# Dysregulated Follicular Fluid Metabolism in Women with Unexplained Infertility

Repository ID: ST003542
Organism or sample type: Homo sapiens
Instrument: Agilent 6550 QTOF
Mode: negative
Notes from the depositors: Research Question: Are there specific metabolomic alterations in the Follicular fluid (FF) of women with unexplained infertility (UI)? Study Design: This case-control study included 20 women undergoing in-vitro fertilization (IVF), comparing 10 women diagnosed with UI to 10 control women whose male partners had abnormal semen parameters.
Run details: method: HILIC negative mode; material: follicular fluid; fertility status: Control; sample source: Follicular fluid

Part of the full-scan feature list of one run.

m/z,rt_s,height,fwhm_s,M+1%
234.9908,648,7.0e2,6,-
316.8700,648,6.6e2,23,-
134.0177,648,5.7e2,43,-
326.0290,649,1.2e3,89,-
146.9875,649,9.7e2,4,-
228.9917,649,9.7e2,22,-
437.2912,649,7.4e2,6,-
435.0854,649,5.0e2,13,-
247.0170,650,1.1e3,24,-
176.8236,650,5.6e2,8,-
388.9825,650,4.2e2,28,-
409.1406,650,3.4e2,11,-
216.9890,651,1.1e3,37,-
323.0122,651,9.9e2,31,-
232.9805,651,7.4e2,11,-
173.8281,651,4.2e2,41,-
303.0261,651,3.9e2,11,-
209.0038,652,1.1e3,8,-
207.0003,652,8.0e2,10,-
338.9894,652,6.0e2,31,-
342.0061,652,3.7e2,14,-
186.9942,653,1.0e3,30,-
127.0002,653,6.5e2,11,-
137.0215,653,5.9e2,7,-
374.9711,653,4.3e2,14,-
338.9975,653,3.6e2,11,-
357.9968,653,3.3e2,13,-
276.9884,655,1.2e3,24,-
214.9938,655,9.6e2,25,-
202.9316,655,6.6e2,81,-
284.9956,655,6.6e2,9,-
306.9971,655,6.5e2,26,-
400.2239,655,6.1e2,27,-
210.9951,655,4.7e2,18,-
289.0110,655,4.6e2,11,-
497.2928,655,4.0e2,14,-
369.1742,655,3.8e2,13,-
136.8908,655,3.4e2,9,-
343.0053,655,3.4e2,9,-
234.9877,656,8.5e2,15,-
248.9753,656,7.2e2,12,-
190.0344,656,6.2e2,45,-
356.9802,656,6.1e2,8,-
326.9873,656,4.8e2,16,-
398.2038,656,3.6e2,9,-
153.8643,658,1.1e3,12,-
236.9878,658,9.5e2,18,-
323.0080,658,7.6e2,11,-
316.8677,658,6.7e2,83,-
120.9903,658,6.2e2,18,-
321.0177,658,5.2e2,8,-
274.9886,658,5.1e2,21,-
211.0207,658,2.8e2,8,-
181.0499,659,8.7e2,25,-
188.9977,659,7.8e2,32,-
335.0398,659,6.0e2,16,-
427.2611,659,6.0e2,33,-
139.0028,659,5.7e2,32,-
109.0284,659,4.6e2,9,-
316.9956,659,4.4e2,15,-
181.9909,659,4.2e2,29,-
247.0223,660,1.1e3,13,-
267.0029,660,9.8e2,15,-
183.0285,660,5.9e2,47,-
204.9277,660,4.8e2,24,-
255.1595,660,4.6e2,26,-
330.9928,660,3.6e2,9,-
111.0073,661,1.1e3,48,-
182.9892,661,1.0e3,42,-
191.0171,661,7.8e2,44,-
489.2623,661,5.9e2,35,-
498.2005,661,5.0e2,15,-
337.0173,661,4.0e2,12,-
135.0442,661,3.9e2,34,-
234.0043,662,5.3e2,34,-
373.0108,662,5.0e2,26,-
381.0202,662,3.1e2,12,-
177.0187,663,1.1e3,16,-
232.9860,663,8.5e2,11,-
190.0162,663,7.5e2,13,-
499.2903,663,7.5e2,47,-
176.8253,663,5.6e2,36,-
326.9930,663,4.4e2,11,-
292.0856,663,2.7e2,10,-
240.9906,664,9.6e2,15,-
281.0057,664,5.9e2,12,-
104.9952,664,5.8e2,28,-
369.0019,664,4.3e2,9,-
282.0372,666,7.9e2,21,-
127.0024,666,5.7e2,14,-
176.0447,666,5.1e2,12,-
179.0347,666,4.4e2,26,-
198.9984,667,1.1e3,46,-
164.9973,667,1.0e3,6,-
144.9917,667,9.1e2,53,-
228.9968,667,9.1e2,10,-
255.2323,667,7.2e2,12,-
146.0235,667,7.1e2,77,-
200.9959,667,5.7e2,12,-
301.0093,667,5.5e2,7,-
